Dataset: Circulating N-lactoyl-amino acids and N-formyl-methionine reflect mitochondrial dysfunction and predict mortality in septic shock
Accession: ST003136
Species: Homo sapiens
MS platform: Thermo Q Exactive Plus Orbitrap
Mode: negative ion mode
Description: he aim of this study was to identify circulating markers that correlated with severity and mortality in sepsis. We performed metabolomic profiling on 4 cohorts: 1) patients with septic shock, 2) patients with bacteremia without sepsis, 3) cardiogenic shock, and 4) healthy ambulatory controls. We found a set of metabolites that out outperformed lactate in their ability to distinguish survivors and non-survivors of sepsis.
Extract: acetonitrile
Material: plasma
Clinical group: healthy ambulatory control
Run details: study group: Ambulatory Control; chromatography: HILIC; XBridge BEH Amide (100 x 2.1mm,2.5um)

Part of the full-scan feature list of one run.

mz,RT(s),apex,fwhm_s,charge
212.840,235,2.2e5,13,-
148.991,235,2.1e5,16,-
196.038,235,1.8e5,5,-
332.916,235,1.8e5,18,-
235.073,235,1.6e5,4,-
200.986,235,1.5e5,15,-
241.145,235,1.2e5,16,-
226.816,235,1.0e5,11,-
386.716,235,8.2e4,9,-
471.260,235,7.4e4,10,-
344.731,235,6.8e4,9,-
444.674,235,6.5e4,9,-
288.769,235,6.0e4,10,-
214.837,235,5.8e4,11,-
198.036,235,5.7e4,5,-
233.103,235,5.1e4,6,-
460.648,235,4.9e4,9,-
203.068,235,4.4e4,8,-
277.096,235,4.2e4,11,-
138.890,235,3.9e4,13,-
199.007,235,3.7e4,10,-
300.749,235,3.6e4,8,-
168.067,235,3.6e4,9,-
327.071,235,3.4e4,9,-
576.565,235,3.0e4,5,-
268.801,237,7.0e5,11,-
270.798,237,5.0e5,11,-
266.804,237,4.3e5,11,-
229.145,237,2.2e5,9,-
325.081,237,2.0e5,8,-
326.760,237,2.0e5,10,-
328.757,237,1.6e5,10,-
272.795,237,1.6e5,11,-
85.030,237,1.6e5,17,-
282.778,237,1.4e5,11,-
286.772,237,1.4e5,11,-
173.046,237,1.3e5,10,-
227.129,237,1.2e5,12,-
324.763,237,1.1e5,10,-
330.754,237,8.9e4,8,-
442.677,237,6.9e4,6,-
224.820,237,6.1e4,11,-
77.007,237,5.2e4,12,-
388.713,237,5.2e4,8,-
135.971,237,4.9e4,14,-
340.737,237,4.7e4,5,-
170.833,237,4.6e4,11,-
502.633,237,4.4e4,6,-
476.183,237,4.2e4,13,-
446.671,237,4.1e4,6,-
518.606,237,4.0e4,5,-
346.728,237,3.7e4,5,-
170.046,237,3.2e4,22,-
191.020,238,7.0e5,9,-
201.054,238,5.9e5,8,-
99.046,238,5.7e5,6,-
566.334,238,4.4e5,6,1
98.967,238,3.1e5,23,-
461.054,238,2.5e5,6,1
279.099,238,2.4e5,5,-
118.918,238,2.0e5,12,-
203.051,238,1.9e5,8,-
413.070,238,1.9e5,5,-
184.062,238,1.5e5,6,-
318.019,238,1.3e5,5,-
130.957,238,1.2e5,9,-
309.025,238,9.2e4,8,-
415.066,238,7.8e4,4,-
342.734,238,7.5e4,10,-
440.088,238,7.5e4,5,-
384.719,238,7.2e4,11,-
273.092,238,6.9e4,11,-
236.057,238,6.2e4,6,-
228.814,238,5.8e4,9,-
400.692,238,4.7e4,8,-
402.689,238,4.4e4,8,-
143.021,238,4.2e4,10,-
458.651,238,4.0e4,6,-
285.171,238,4.0e4,6,-
168.836,238,4.0e4,8,-
161.082,238,3.0e4,5,-
131.071,239,5.8e5,6,-
232.976,239,2.3e5,6,-
173.004,239,1.7e5,9,-
109.041,239,8.0e4,22,-
401.182,239,6.0e4,5,-
132.954,239,5.1e4,5,-
407.101,239,3.9e4,5,-
230.997,240,1.5e5,6,-
195.041,240,1.1e5,5,-
175.001,240,5.8e4,8,-
329.153,240,5.7e4,6,-
209.013,242,2.9e5,5,-
261.008,242,1.8e5,6,-
397.127,242,1.5e5,7,-
127.001,242,7.9e4,15,-
171.078,242,4.3e4,7,-
74.962,242,4.1e4,7,-
243.018,243,7.3e5,5,-
539.250,243,4.5e5,6,-
188.056,243,4.1e5,6,-
443.156,243,3.9e5,9,1
227.104,243,3.9e5,6,-
165.019,243,3.8e5,6,-
319.067,243,2.8e5,6,-
215.068,243,2.4e5,10,-
241.057,243,2.2e5,6,-
140.913,243,2.1e5,18,-
182.032,243,1.7e5,11,-
436.914,243,1.3e5,8,-
273.107,243,8.9e4,5,-
392.933,243,5.5e4,5,-
373.102,243,5.1e4,5,-
442.142,243,5.0e4,5,-
135.045,243,3.6e4,10,-
141.092,243,3.4e4,21,-
239.059,244,6.6e5,6,-
116.051,244,4.6e5,7,-
98.949,244,4.3e5,44,-
220.976,244,3.7e5,5,-
320.997,244,3.1e5,8,-
147.030,244,2.6e5,8,-
303.012,244,2.3e5,6,-
376.958,244,2.2e5,9,-
142.910,244,1.6e5,27,-
142.066,244,1.5e5,5,-
204.080,244,1.3e5,7,-
283.119,244,1.3e5,11,-
285.086,244,1.1e5,6,-
119.017,244,1.1e5,19,-
302.015,244,1.0e5,9,-
158.061,244,9.3e4,12,-
503.087,244,9.1e4,5,-
380.953,244,8.4e4,5,-
153.031,244,6.7e4,6,-
438.911,244,5.2e4,7,-
197.808,245,4.7e5,7,-
319.000,245,4.6e5,8,-
274.003,245,4.4e5,6,-
270.975,245,4.2e5,5,-
397.088,245,4.1e5,5,-
92.030,245,3.8e5,10,-
195.811,245,3.4e5,7,-
487.113,245,2.8e5,6,-
378.956,245,2.5e5,8,-
400.098,245,2.4e5,5,-
279.012,245,1.5e5,7,-
394.930,245,1.3e5,5,-
192.998,245,1.2e5,13,-
305.009,245,1.0e5,8,-
336.971,245,7.7e4,8,-
277.074,246,6.4e5,9,-
118.031,246,6.2e5,9,-
288.986,246,5.7e5,13,-
277.015,246,4.9e5,6,-
280.083,246,4.5e5,8,1
185.076,246,4.3e5,6,-
196.048,246,4.0e5,6,-
291.996,246,3.3e5,14,-
273.986,246,3.0e5,13,-
276.077,246,2.0e5,9,-
367.151,246,1.4e5,6,-
283.030,246,1.1e5,9,-
269.979,246,1.1e5,12,-
128.011,246,9.9e4,7,-
434.917,246,9.6e4,6,-
399.113,246,9.4e4,9,-
132.020,246,7.1e4,12,-
147.045,247,6.8e5,6,1
71.014,247,6.6e5,8,-
207.058,247,5.6e5,7,-
174.037,247,5.4e5,10,-
74.024,247,5.0e5,7,-
93.039,247,4.8e5,7,-
356.070,247,4.4e5,9,-
227.032,247,4.4e5,7,-
335.116,247,4.1e5,8,-
424.151,247,3.1e5,6,-
114.024,247,2.9e5,8,-
328.140,247,2.4e5,6,-
195.066,247,2.0e5,7,-
427.161,247,1.9e5,7,-
209.067,247,1.8e5,7,-
351.110,247,1.7e5,8,-
339.056,247,1.6e5,6,-
279.088,247,1.4e5,8,-
334.119,247,1.4e5,6,-
125.001,247,1.4e5,8,-
343.067,247,1.3e5,9,-
246.075,247,8.2e4,9,-
154.012,247,8.1e4,8,-
135.027,247,5.7e4,9,-
115.020,249,7.4e5,10,-
171.027,249,6.8e5,12,-
160.040,249,3.0e5,14,-
146.983,249,3.0e5,12,-
204.030,249,2.2e5,10,-
279.098,249,2.0e5,7,-
149.993,249,2.0e5,10,-
117.034,249,1.7e5,9,-
